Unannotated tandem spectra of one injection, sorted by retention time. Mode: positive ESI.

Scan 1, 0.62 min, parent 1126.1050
# m/z (Th)  abundance
118.0642  17
143.0774  14
144.0814  18
145.0840  19
146.0613  44
159.0883  28
172.1932  17
188.0712  100
205.0976  50
429.0021  15
443.1062  14
671.9916  17
712.3238  23
865.4861  15
881.6084  19
922.0119  34
922.0212  40
922.6467  17
923.0195  30
938.9916  15
943.9874  14
1056.0077  24

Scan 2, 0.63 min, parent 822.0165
# m/z (Th)  abundance
253.0237  30
278.7764  70
400.9918  87
401.2907  74
493.0468  63
501.9601  70
512.9254  61
573.8834  78
627.1004  65
627.8632  89
628.0826  48
631.4236  52
659.1050  96
686.9211  78
709.3525  35
734.0895  57
746.0162  100
752.8864  46
759.9691  41
772.1033  76
774.4609  39
822.0263  98

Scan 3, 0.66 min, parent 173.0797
# m/z (Th)  abundance
106.9884  28
113.0668  32
114.9964  38
116.1131  26
126.9507  42
127.0404  39
128.9859  33
130.0125  34
130.0663  36
132.0186  40
133.0129  22
153.0900  32
155.1084  23
158.0009  68
173.0776  100

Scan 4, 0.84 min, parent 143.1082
# m/z (Th)  abundance
103.0848  66
107.0893  70
111.0276  100
117.0715  55
125.0964  63
126.1023  63
127.0718  63
128.9949  61
130.9962  79
141.0895  79

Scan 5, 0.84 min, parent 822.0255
# m/z (Th)  abundance
173.1738  67
361.0779  73
413.2870  100
540.1259  52
580.9704  37
583.3713  62
649.1793  97
653.4915  65
679.5807  81
685.4871  76
691.4975  56
709.5536  81
720.6816  33
725.9537  44
738.6147  41
743.4850  75
745.0650  79
776.8771  46
778.7754  35
783.5645  70
807.9734  49
820.0391  49

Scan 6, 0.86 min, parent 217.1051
# m/z (Th)  abundance
128.0924  40
135.8464  37
139.0592  38
147.9893  13
166.0877  40
171.0928  41
174.9882  37
175.7894  10
184.1075  32
197.0736  32
201.1285  40
215.0617  19
217.1054  100

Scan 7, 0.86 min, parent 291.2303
# m/z (Th)  abundance
131.0708  12
133.0634  10
135.1653  16
139.0310  12
140.1738  6
143.1226  4
144.1028  7
155.0266  11
160.1001  10
160.1330  100
161.0533  13
161.1392  11
162.0626  16
196.9731  5
215.9703  11
224.8364  8
229.0697  8
238.2257  13
273.2153  8
273.2450  10
274.2193  10
289.2162  22

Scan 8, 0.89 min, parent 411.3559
# m/z (Th)  abundance
183.0935  79
189.0083  84
205.0917  49
223.0881  100
226.0704  60
272.1670  88
279.2250  89
313.0158  51
318.9021  63
320.9382  91
339.2209  58
343.0657  65
353.0081  84
354.2431  86
365.0938  82
365.2573  44
370.0118  42
371.2570  51
395.2180  56
396.2592  88
397.9249  75
409.2068  54

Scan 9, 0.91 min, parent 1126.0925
# m/z (Th)  abundance
132.0827  23
146.0588  22
151.0946  35
188.0712  49
189.0713  36
203.0466  21
205.0972  100
206.0997  41
288.2119  27
621.7740  20
704.9535  17
907.3559  20
915.2621  20
921.3531  19
922.0020  30
924.0372  17
931.4689  19
935.3906  17
1001.4936  21
1030.0480  23
1038.4000  24
1123.6360  20

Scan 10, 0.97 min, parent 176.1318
# m/z (Th)  abundance
99.0435  67
110.9730  77
116.0080  96
116.9789  69
131.0004  83
133.0082  100
135.9461  98
157.9617  71
158.0045  92
158.1161  69
159.0767  83
161.0734  77

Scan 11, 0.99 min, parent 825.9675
# m/z (Th)  abundance
196.0356  12
329.9529  14
346.0172  20
358.8803  18
518.0218  12
554.1888  16
651.4478  15
667.1248  12
668.1995  14
690.8433  13
705.8263  19
717.6768  13
717.8047  16
720.6387  16
728.0784  17
735.6589  15
746.4615  24
751.5104  16
768.9209  15
773.5966  17
788.2340  13
825.9651  100

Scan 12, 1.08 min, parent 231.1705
# m/z (Th)  abundance
116.0659  31
118.0879  32
126.8812  26
126.9529  26
128.9452  22
130.9483  17
148.9641  41
151.0408  26
158.9362  32
167.0817  29
169.0528  25
181.0580  28
183.1144  100
184.1210  30
207.9707  30
210.9864  17
211.1050  26
212.9944  25
229.0214  23
229.1189  25
229.2159  28
231.1668  68

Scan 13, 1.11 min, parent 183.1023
# m/z (Th)  abundance
81.0336  19
95.0463  13
97.9667  12
103.0545  9
111.0360  18
121.9952  10
127.0898  11
137.0203  9
139.0756  12
139.9618  14
141.9607  7
142.9608  14
152.1312  11
159.8206  11
159.9616  14
163.0039  11
170.0064  15
181.0848  13
183.0989  100

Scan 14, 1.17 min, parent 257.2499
# m/z (Th)  abundance
124.8940  33
132.0987  42
137.9865  35
139.1130  35
144.9906  24
167.1513  27
173.0875  35
174.9909  31
180.0607  27
192.9993  38
195.0423  38
197.0821  32
216.0172  15
223.1774  20
226.0736  13
235.0938  25
239.1574  37
250.0726  41
255.1810  45
257.2465  100

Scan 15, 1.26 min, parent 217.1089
# m/z (Th)  abundance
157.0850  42
159.0994  44
174.9890  100
200.1080  48
217.1061  89

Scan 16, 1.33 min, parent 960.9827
# m/z (Th)  abundance
195.0894  48
206.8429  8
270.9830  54
335.9191  63
415.8560  10
424.9102  52
455.9752  22
561.9696  46
577.1343  65
671.4496  56
679.9179  100
690.4877  75
742.9261  49
747.8378  60
747.9141  65
822.8053  41
849.5701  43
858.0310  82
923.6862  10
957.9455  65
957.9951  56

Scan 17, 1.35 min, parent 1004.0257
# m/z (Th)  abundance
369.2466  10
385.1742  12
405.0948  11
551.9190  9
555.8158  13
609.9015  9
759.2612  8
802.5069  8
847.1009  7
849.0018  10
889.1166  11
890.0544  11
914.4494  8
914.9670  7
922.0389  10
942.2261  8
943.9877  100
944.1147  10
944.9934  32
945.9975  14
946.2684  8
961.9992  7

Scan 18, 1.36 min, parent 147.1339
# m/z (Th)  abundance
104.0102  51
110.9731  33
120.1143  100
129.1149  53
130.1230  29
131.0053  40

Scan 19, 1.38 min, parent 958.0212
# m/z (Th)  abundance
175.0303  58
241.1373  68
321.1629  80
342.1817  64
576.7092  41
716.1638  35
756.9435  30
783.9045  41
785.0639  32
791.5792  100
792.5145  45
793.4616  38
835.9762  61
837.9338  74
846.1688  44
871.4034  36
888.8380  55
903.4039  42
905.9000  38
928.8713  45
949.9208  36
953.1560  32

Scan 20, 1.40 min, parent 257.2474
# m/z (Th)  abundance
98.9782  15
100.8621  17
139.0357  20
146.8995  10
168.9805  18
191.0027  21
193.1154  9
199.0510  17
200.1672  13
215.1989  17
216.0200  17
219.0992  21
232.8040  11
237.2193  41
239.1389  22
257.2453  100

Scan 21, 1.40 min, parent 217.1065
# m/z (Th)  abundance
125.9839  31
142.0011  23
174.0549  32
174.9919  29
176.9285  33
176.9815  22
198.9752  23
199.1071  15
201.9903  14
215.0471  19
217.1040  100

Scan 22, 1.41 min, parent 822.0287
# m/z (Th)  abundance
104.0326  63
205.8381  56
212.9190  47
227.0021  56
245.8138  41
260.8904  47
275.9195  60
299.9549  71
315.9027  42
337.8954  56
357.9007  58
469.9387  74
487.9384  51
579.9396  69
581.9063  42
581.9523  56
656.4456  78
693.9314  45
714.4233  88
728.9436  100
757.7212  45
822.0352  49

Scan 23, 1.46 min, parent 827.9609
# m/z (Th)  abundance
141.9892  13
225.8880  9
284.8769  7
336.0232  11
358.3114  8
456.8810  9
476.2586  6
547.8638  12
651.8545  9
652.4390  10
660.8943  8
670.8931  9
673.1063  9
693.9547  13
729.6762  5
749.9077  3
750.8836  4
768.7723  6
770.0365  6
825.9689  100
826.1371  9
827.9631  50

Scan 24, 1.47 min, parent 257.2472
# m/z (Th)  abundance
123.1188  24
129.0921  35
131.0030  22
181.0849  30
184.0913  17
195.1006  43
197.0066  24
197.0792  30
197.9967  21
199.0959  22
199.9561  21
219.0933  34
220.2112  23
238.2318  15
239.0927  20
239.1142  34
239.1448  28
240.0229  28
257.2481  100

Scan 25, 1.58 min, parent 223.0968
# m/z (Th)  abundance
105.0377  27
114.9558  28
131.0007  21
161.9409  8
174.0758  35
174.9934  26
177.0025  26
179.0528  24
181.0124  25
182.9861  28
187.0516  27
195.1032  13
202.0806  23
205.0263  33
205.0934  33
205.1561  21
206.0950  28
207.0589  24
221.0802  40
223.0968  100

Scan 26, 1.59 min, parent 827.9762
# m/z (Th)  abundance
222.0874  6
298.1307  6
364.0601  8
443.8644  7
447.4775  7
478.8153  5
485.0190  7
513.0196  8
573.0346  8
581.9346  9
635.8917  8
679.0151  7
693.9537  8
706.5500  8
711.9408  7
714.4387  7
717.1755  5
722.2849  12
781.9605  8
790.0451  8
803.9391  7
825.9655  100

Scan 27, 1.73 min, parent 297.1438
# m/z (Th)  abundance
114.0890  12
123.0525  11
130.9984  9
147.8997  13
151.0432  12
154.0197  12
169.0528  13
186.0893  15
195.0365  13
202.8254  10
206.0322  11
212.0718  10
239.0710  14
249.1573  12
255.0727  12
257.2458  10
257.8550  15
279.1283  12
279.2383  9
280.1176  27
281.1204  10
297.1424  100

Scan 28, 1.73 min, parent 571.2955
# m/z (Th)  abundance
97.9887  18
123.0503  17
140.8201  16
164.0625  21
182.0125  18
262.1002  23
286.2859  19
288.9657  16
295.1282  16
297.1417  100
298.1469  19
299.1419  22
362.9446  15
381.8963  23
413.2869  19
441.9211  20
449.7875  20
469.8435  17
487.1867  21
488.1931  23
527.0291  19
563.9763  20

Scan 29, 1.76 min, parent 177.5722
# m/z (Th)  abundance
97.9710  37
118.0944  43
124.9917  36
131.0098  49
147.9336  5
148.0473  41
157.0551  37
158.0047  73
158.0443  10
158.1149  100
158.9638  49
159.1069  47
160.1050  36
161.0381  37
166.0594  41

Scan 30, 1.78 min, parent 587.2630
# m/z (Th)  abundance
185.0220  17
201.0211  19
210.0825  16
223.0999  17
227.0259  15
234.0664  23
283.1494  15
297.1385  16
311.0892  15
311.1426  17
313.1136  43
314.1273  18
315.1142  16
358.0701  16
373.1147  16
415.1089  19
450.1806  29
465.8274  18
501.1889  40
515.1946  25
556.4210  20
587.2581  100

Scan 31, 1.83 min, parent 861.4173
# m/z (Th)  abundance
123.0569  21
142.0200  24
183.0439  49
186.0324  23
191.9886  24
201.0607  22
245.0655  31
251.0616  24
274.1042  25
297.1695  36
299.7136  23
329.1182  31
373.1075  28
450.1813  27
459.1851  23
538.7854  27
573.2921  28
587.2627  100
588.2567  46
588.3520  25
589.2594  24
765.5750  29

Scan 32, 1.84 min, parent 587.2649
# m/z (Th)  abundance
129.0650  34
199.0173  38
257.1462  45
269.1092  32
297.1730  36
311.1104  27
313.1208  64
317.0887  34
348.1233  27
379.9893  27
400.1353  27
419.0847  27
450.1816  83
450.6796  27
452.1926  35
500.1069  31
501.1811  48
503.5932  38
505.1457  39
517.6643  33
533.0590  35
587.2568  100

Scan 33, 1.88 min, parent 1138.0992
# m/z (Th)  abundance
144.0884  22
217.1011  100
218.0930  28
284.2457  21
298.1584  21
319.1226  21
501.1800  23
516.0265  23
571.3323  27
587.2569  38
590.2557  22
617.2171  23
627.1552  23
631.1835  25
642.1555  38
861.3969  58
861.6262  20
886.1286  20
921.9921  36
1001.8151  27
1004.7652  27
1062.1862  23

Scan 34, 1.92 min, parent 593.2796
# m/z (Th)  abundance
201.0156  61
209.0426  40
251.0101  77
273.0685  53
291.0468  52
297.1410  61
298.1525  100
304.1226  43
317.1026  42
319.1257  99
320.1175  60
321.0916  54
323.1060  41
336.0505  52
344.1024  44
362.0505  42
401.1254  82
458.1859  56
507.1185  44
573.2841  43
573.3398  45
583.3713  45

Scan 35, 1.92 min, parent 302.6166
# m/z (Th)  abundance
101.9001  26
110.9500  32
111.0800  32
137.0607  28
178.1164  26
182.0019  29
199.0145  26
200.9902  26
213.0904  29
216.0112  28
229.0713  36
243.0136  29
244.9970  27
257.0727  26
267.0771  31
283.0784  30
283.1796  47
283.2065  30
284.1094  100
285.2868  36
287.1959  26
295.0976  30

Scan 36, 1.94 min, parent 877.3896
# m/z (Th)  abundance
96.9983  32
142.9369  24
150.1591  25
198.9835  23
199.0178  51
224.9795  25
226.9741  24
231.0043  24
297.1489  25
298.1479  28
383.0366  31
399.0132  27
462.1579  23
557.2142  25
587.7727  23
601.2415  36
602.1752  26
602.2311  70
603.2316  100
604.2255  30
607.2282  36
609.2478  26

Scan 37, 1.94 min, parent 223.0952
# m/z (Th)  abundance
124.0102  76
139.9994  55
147.0900  35
158.0268  51
161.0583  100
163.0089  100
180.9776  95
182.9620  55
185.0158  64
203.0210  80
207.1363  51
221.1660  38
221.2222  71

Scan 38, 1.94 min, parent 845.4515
# m/z (Th)  abundance
130.0458  24
201.0550  25
210.0710  29
231.0596  34
273.0771  24
276.1606  25
297.0871  25
297.1427  100
298.1480  43
299.1556  33
313.1354  25
383.1106  27
400.0197  24
571.2957  28
572.2841  30
575.2902  28
582.4774  36
587.2536  42
588.0671  40
588.2607  57
589.2452  42
807.9945  55

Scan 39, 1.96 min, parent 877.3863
# m/z (Th)  abundance
175.0197  10
186.9917  10
199.0194  13
224.9974  9
231.0052  12
265.0662  9
276.1672  8
283.0774  14
290.0763  10
297.1449  9
424.7255  9
460.1833  10
565.3760  10
594.2363  14
594.3381  10
601.2345  10
603.2329  100
604.2292  29
606.2285  17
607.2345  11
778.3585  15
786.2012  10

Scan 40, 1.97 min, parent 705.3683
# m/z (Th)  abundance
128.1080  33
257.1510  100
275.1592  83
276.1586  46
297.1524  26
303.1410  25
311.1102  24
313.1177  29
360.0499  32
431.2015  35
459.1955  46
553.1677  45
554.7744  44
558.1357  41
587.2587  52
588.2703  25
610.2305  26
646.4690  27
653.7607  26
669.9907  24
681.4337  25
691.0366  36

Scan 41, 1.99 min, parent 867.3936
# m/z (Th)  abundance
111.0821  26
191.0430  44
230.8834  25
233.0784  23
234.0664  23
239.0587  26
251.0164  40
301.0725  22
318.0851  34
319.1266  77
361.0620  39
451.6804  21
573.2707  21
593.2164  100
593.2692  37
594.2286  45
594.2928  21
596.7228  21
618.0327  24
822.2743  28
829.9872  21
867.3813  23

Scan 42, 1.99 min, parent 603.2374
# m/z (Th)  abundance
199.0200  33
222.0548  36
241.0290  29
241.9568  30
256.0430  43
257.1474  30
272.0356  33
285.0850  37
291.0840  33
309.1476  32
316.0920  44
327.1824  35
329.1472  35
389.2114  35
413.1331  36
429.0099  33
430.0906  29
466.1496  30
517.1622  100
526.4991  33
585.2327  34
603.2347  89

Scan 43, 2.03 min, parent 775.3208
# m/z (Th)  abundance
138.9371  31
194.0788  33
297.1425  95
298.1432  94
315.0717  38
318.9944  28
319.1259  39
342.9402  45
363.9651  32
464.1880  31
496.8367  31
501.1570  100
501.2420  28
502.1656  62
503.1640  28
532.9437  30
558.2015  37
587.2514  52
635.7562  37
687.3899  49
696.4409  48
729.2709  32

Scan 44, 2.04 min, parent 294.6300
# m/z (Th)  abundance
102.0930  22
104.0082  22
116.0230  21
123.0547  19
140.0371  18
141.0303  19
149.0710  18
151.0461  18
160.1335  100
189.0110  17
211.0673  17
221.0920  18
233.0688  17
235.0573  32
249.0694  17
252.1221  22
259.1220  21
276.1258  42
278.1186  23
285.1208  35
293.0463  20
293.1105  31

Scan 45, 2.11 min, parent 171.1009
# m/z (Th)  abundance
86.0315  35
99.0514  34
111.0151  35
112.0279  31
124.1211  38
126.0279  37
128.0360  24
128.9496  26
130.0072  44
132.0025  24
136.9224  25
137.0575  17
137.0948  28
141.0540  30
146.1189  40
169.0472  41
171.1012  100

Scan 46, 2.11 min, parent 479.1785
# m/z (Th)  abundance
139.0403  33
139.0802  41
141.1083  36
153.0555  36
167.0688  36
179.0258  34
180.0338  43
181.0954  33
197.0826  44
209.0840  100
221.0920  41
251.0835  35
281.1028  65
293.1281  42
295.9835  35
299.1119  52
311.1087  34
321.1342  46
388.0932  37
403.0504  40
413.0724  33
417.0336  42

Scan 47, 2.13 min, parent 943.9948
# m/z (Th)  abundance
100.0821  10
297.1385  12
336.1306  11
343.1283  13
421.1608  7
496.1003  10
501.1662  7
501.2154  10
502.1693  8
533.1782  7
569.1586  6
596.1591  8
698.8381  6
728.5994  7
746.9292  8
755.0334  12
759.1293  6
793.6125  11
843.8486  10
855.2758  6
939.6436  10
943.9892  100

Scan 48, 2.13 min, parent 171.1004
# m/z (Th)  abundance
93.0334  29
107.0831  37
111.0066  34
126.0352  36
128.9745  26
130.0117  23
141.0493  31
142.9845  31
148.9690  16
150.0128  32
169.0479  30
169.0761  28
169.1227  17
171.0979  100

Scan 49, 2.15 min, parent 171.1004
# m/z (Th)  abundance
109.1109  15
129.0107  18
130.0049  13
141.8588  7
151.9667  19
154.0345  19
169.0451  31
171.0981  100

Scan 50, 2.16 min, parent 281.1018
# m/z (Th)  abundance
115.0583  40
124.0413  40
130.9984  54
133.0898  48
135.0218  36
137.0622  43
140.0748  30
149.0613  51
159.0793  38
162.0043  44
174.0942  32
179.0685  44
187.0544  36
191.0714  38
196.8808  42
221.0861  100
223.0970  57
237.0720  44
244.1037  32
268.0751  50
277.0411  29
279.1201  44

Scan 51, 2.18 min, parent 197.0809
# m/z (Th)  abundance
111.0821  48
123.0449  40
151.0407  49
158.0042  55
166.0568  35
175.9688  43
181.0874  33
195.0671  45
195.0931  100
197.0800  44

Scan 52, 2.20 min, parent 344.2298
# m/z (Th)  abundance
110.0372  43
125.0585  27
132.9600  18
133.0856  29
135.0356  17
139.0382  19
153.0536  17
154.0690  30
165.0198  15
185.0813  100
193.0544  20
197.0623  14
207.1362  20
209.0137  19
221.0269  16
249.9244  15
283.1832  20
307.1458  14
327.0384  18
327.0887  15
327.1961  41
342.1566  16

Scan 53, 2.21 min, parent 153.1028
# m/z (Th)  abundance
103.0362  49
103.9047  52
110.0065  36
126.0933  100
127.0807  37
149.0612  42
151.0627  47

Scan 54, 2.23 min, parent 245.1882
# m/z (Th)  abundance
109.0734  35
110.0211  48
141.0516  31
153.0885  39
160.9901  36
166.0722  31
169.1226  44
179.1030  32
181.1034  40
183.1015  42
183.1338  35
188.0627  34
196.7942  39
199.8546  38
201.1255  27
211.0990  28
211.1309  28
211.1627  35
212.1558  40
226.1750  30
229.2171  41
245.1899  100

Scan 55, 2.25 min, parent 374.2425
# m/z (Th)  abundance
119.0869  28
130.1592  31
133.0862  27
133.9831  31
140.1145  36
140.9665  56
207.1248  29
241.0443  35
283.0690  31
287.0911  33
305.1540  26
313.1776  32
314.1010  34
316.2137  35
319.3107  28
326.1104  26
331.1830  32
342.1372  29
357.2140  100
358.2106  68
360.3520  26
372.1623  25

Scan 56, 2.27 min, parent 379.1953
# m/z (Th)  abundance
99.0891  16
110.1151  15
136.0714  18
142.0935  3
177.0926  19
203.0068  12
218.1163  10
234.9624  22
239.2495  20
298.0174  16
305.0915  25
318.2271  19
323.1345  19
342.1999  16
350.6674  10
360.2028  13
363.1379  11
373.1766  16
377.1082  19
377.1933  13
377.2745  14
379.1946  100

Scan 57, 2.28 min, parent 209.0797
# m/z (Th)  abundance
170.9756  14
184.0615  31
192.1209  12
193.0101  23
199.0677  10
199.0874  8
209.0815  100

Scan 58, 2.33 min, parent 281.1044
# m/z (Th)  abundance
98.9742  45
100.9020  40
118.0057  46
128.0607  37
133.0702  43
149.0248  44
152.9988  44
184.1452  49
185.0802  39
207.1114  35
221.0387  53
221.0799  100
222.0577  39
223.0553  52
238.9387  42
247.1290  35
254.1136  40
259.0258  35
259.0867  53
263.0934  39
277.0775  58
277.1934  58

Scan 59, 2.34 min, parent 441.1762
# m/z (Th)  abundance
153.0555  35
167.0714  21
197.0260  40
239.0895  57
241.1402  20
242.1921  33
262.9451  20
263.0903  31
290.1578  23
291.0704  23
297.1008  31
299.8652  34
325.0656  26
329.0967  25
358.8124  21
360.2539  24
379.0547  29
379.1671  32
398.0161  30
418.8564  24
439.1893  22
441.1714  100

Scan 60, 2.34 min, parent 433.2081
# m/z (Th)  abundance
131.9637  17
133.0611  16
165.0838  18
182.9939  21
186.7932  11
193.0904  21
242.1580  16
251.1277  16
257.1418  17
284.1130  17
302.1267  18
315.0577  16
321.0594  15
332.1219  23
373.1113  20
373.1382  15
395.1072  10
404.2299  11
415.2347  16
431.2495  15
431.2801  13
433.2018  100

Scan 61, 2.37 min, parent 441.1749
# m/z (Th)  abundance
172.0964  27
176.1008  21
190.9805  18
206.0207  24
215.0936  25
225.1556  19
227.1278  20
239.1356  21
247.0946  22
255.1425  25
292.9986  30
301.0690  18
302.8811  23
339.0851  23
360.0649  24
374.2307  15
383.8510  17
410.1773  17
430.2019  15
439.1516  23
439.1902  17
441.1772  100

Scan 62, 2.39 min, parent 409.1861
# m/z (Th)  abundance
136.1015  21
138.0891  10
154.0146  21
163.0139  21
207.0703  6
209.0079  16
209.0769  16
224.1086  6
263.0804  16
278.1318  13
304.9141  10
319.1649  14
341.1109  8
342.1519  16
361.2062  16
363.1453  9
391.1767  12
391.3460  16
407.1960  14
409.1849  100

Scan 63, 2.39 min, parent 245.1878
# m/z (Th)  abundance
95.1141  41
98.9841  31
99.0435  41
110.9792  41
119.0652  51
123.0811  31
129.0671  43
132.0993  40
133.1023  40
142.9773  31
153.0909  34
154.0912  28
154.9595  39
161.0279  48
169.1226  36
195.1059  23
197.1293  39
211.1326  100
212.1383  29
227.1127  45
229.1387  37
243.1322  63

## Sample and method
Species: Homo sapiens
Instrument: maXis
Method: electrospray ionization (positive), C18 reverse phase, maXis Impact
Material: skin swab
Extract: ethanol-water (1:1)
Clinical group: healthy
Title: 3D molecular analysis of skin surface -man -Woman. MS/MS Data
